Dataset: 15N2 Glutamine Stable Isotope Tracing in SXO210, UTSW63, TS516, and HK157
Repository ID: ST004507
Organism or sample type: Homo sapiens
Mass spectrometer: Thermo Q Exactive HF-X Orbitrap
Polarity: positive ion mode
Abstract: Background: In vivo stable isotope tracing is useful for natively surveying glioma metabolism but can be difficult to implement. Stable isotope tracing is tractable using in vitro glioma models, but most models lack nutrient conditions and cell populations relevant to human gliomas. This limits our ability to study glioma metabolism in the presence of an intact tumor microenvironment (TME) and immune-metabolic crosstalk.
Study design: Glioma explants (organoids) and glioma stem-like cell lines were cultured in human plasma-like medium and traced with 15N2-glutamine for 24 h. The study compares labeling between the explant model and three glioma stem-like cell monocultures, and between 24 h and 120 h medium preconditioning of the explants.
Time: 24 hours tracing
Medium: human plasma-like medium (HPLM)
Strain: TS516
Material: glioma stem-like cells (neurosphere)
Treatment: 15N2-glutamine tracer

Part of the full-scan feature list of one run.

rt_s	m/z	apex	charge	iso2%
927	208.031	2.2e5	-	-
927	237.115	2.2e5	-	-
927	227.021	2.2e5	-	-
927	164.091	1.8e5	-	-
927	121.101	1.6e5	-	-
927	90.073	1.0e5	-	-
927	145.122	1.0e5	-	-
927	170.096	9.8e4	-	-
927	432.085	8.0e4	-	-
927	210.010	6.5e4	-	-
927	145.018	6.2e4	-	-
927	220.029	5.5e4	-	-
927	301.057	4.3e4	-	-
927	85.065	4.1e4	-	-
927	466.139	4.0e4	-	-
927	157.122	4.0e4	-	-
927	103.086	3.8e4	-	-
927	189.095	3.4e4	-	-
927	72.044	3.2e4	-	-
927	92.774	2.9e4	-	-
927	151.111	2.6e4	-	-
928	171.148	2.8e5	-	-
928	114.091	2.4e5	-	-
928	73.047	2.4e5	-	-
928	282.049	2.2e5	-	-
928	73.065	1.7e5	-	-
928	204.055	1.5e5	-	-
928	136.061	1.2e5	-	-
928	298.098	1.1e5	-	-
928	249.058	1.0e5	-	-
928	123.055	8.8e4	-	-
928	155.990	8.2e4	-	-
928	90.055	8.2e4	-	-
928	144.065	7.1e4	-	-
928	93.070	6.9e4	-	-
928	127.111	5.4e4	-	-
928	102.997	5.4e4	-	-
928	274.943	5.2e4	-	-
928	438.840	5.2e4	-	-
928	166.107	4.5e4	-	-
928	99.044	3.9e4	-	-
928	180.974	3.6e4	-	-
928	156.076	3.3e4	-	-
928	77.601	2.4e4	-	-
929	226.042	3.4e5	-	-
929	130.049	2.7e5	-	-
929	241.091	2.1e5	-	-
929	283.047	1.5e5	-	-
929	224.829	1.0e5	-	-
929	313.982	8.9e4	-	-
929	76.039	8.4e4	-	-
929	150.044	8.3e4	-	-
929	109.101	8.1e4	-	-
929	83.049	7.7e4	-	-
929	238.110	6.9e4	-	-
929	294.918	6.2e4	-	-
929	315.109	6.1e4	-	-
929	77.623	3.9e4	-	-
929	389.127	3.8e4	-	-
929	148.060	3.7e4	-	-
929	218.042	3.4e4	-	-
929	77.578	3.1e4	-	-
929	77.635	2.9e4	-	-
929	72.476	2.6e4	-	-
930	299.060	3.5e5	1	-
930	95.085	3.0e5	-	-
930	297.081	2.5e5	-	-
930	224.062	2.0e5	-	-
930	205.028	1.9e5	-	-
930	144.927	1.5e5	-	-
930	293.933	1.3e5	-	-
930	308.090	1.3e5	-	-
930	311.944	1.3e5	-	-
930	342.016	1.0e5	-	-
930	213.098	9.7e4	-	-
930	282.054	9.3e4	-	-
930	98.975	8.6e4	-	-
930	184.073	8.3e4	-	-
930	250.037	8.3e4	-	-
930	262.110	8.1e4	-	-
930	101.059	7.7e4	-	-
930	94.929	7.0e4	-	-
930	97.064	6.1e4	-	-
930	95.060	5.9e4	-	-
930	115.076	5.4e4	-	-
930	171.137	5.0e4	-	-
930	394.876	5.0e4	-	-
930	350.884	4.8e4	-	-
930	276.907	4.6e4	-	-
930	251.094	4.5e4	-	-
930	211.008	4.5e4	-	-
930	406.172	4.5e4	-	-
930	163.029	4.1e4	-	-
930	132.065	3.7e4	-	-
931	198.000	2.1e5	-	-
931	73.047	1.8e5	-	-
931	334.910	1.8e5	-	-
931	352.920	1.4e5	-	-
931	224.832	1.3e5	-	-
931	233.967	1.2e5	-	-
931	131.081	1.2e5	-	-
931	285.008	9.7e4	-	-
931	198.984	8.8e4	-	-
931	85.028	8.4e4	-	-
931	150.112	8.0e4	-	-
931	180.086	7.6e4	-	-
931	258.951	7.5e4	-	-
931	224.084	7.2e4	-	-
931	90.037	6.8e4	-	-
931	102.055	6.8e4	-	-
931	256.933	6.5e4	-	-
931	298.081	6.4e4	-	-
931	115.074	6.2e4	-	-
931	167.055	6.1e4	-	-
931	151.041	5.9e4	-	-
931	210.133	5.7e4	-	-
931	214.090	5.5e4	-	-
931	114.065	4.5e4	-	-
931	221.066	4.3e4	-	-
931	378.900	4.0e4	-	-
933	431.084	3.3e5	-	-
933	102.091	2.7e5	-	-
933	120.023	2.1e5	-	-
933	102.013	2.0e5	-	-
933	79.054	1.3e5	-	-
933	313.142	1.0e5	-	-
933	170.128	8.4e4	-	-
933	118.068	8.4e4	-	-
933	215.016	7.9e4	-	-
933	93.021	7.9e4	-	-
933	300.861	5.3e4	-	-
933	199.180	5.1e4	-	-
933	140.001	4.7e4	-	-
933	147.112	4.5e4	-	-
933	187.126	4.0e4	-	-
933	216.011	3.4e4	-	-
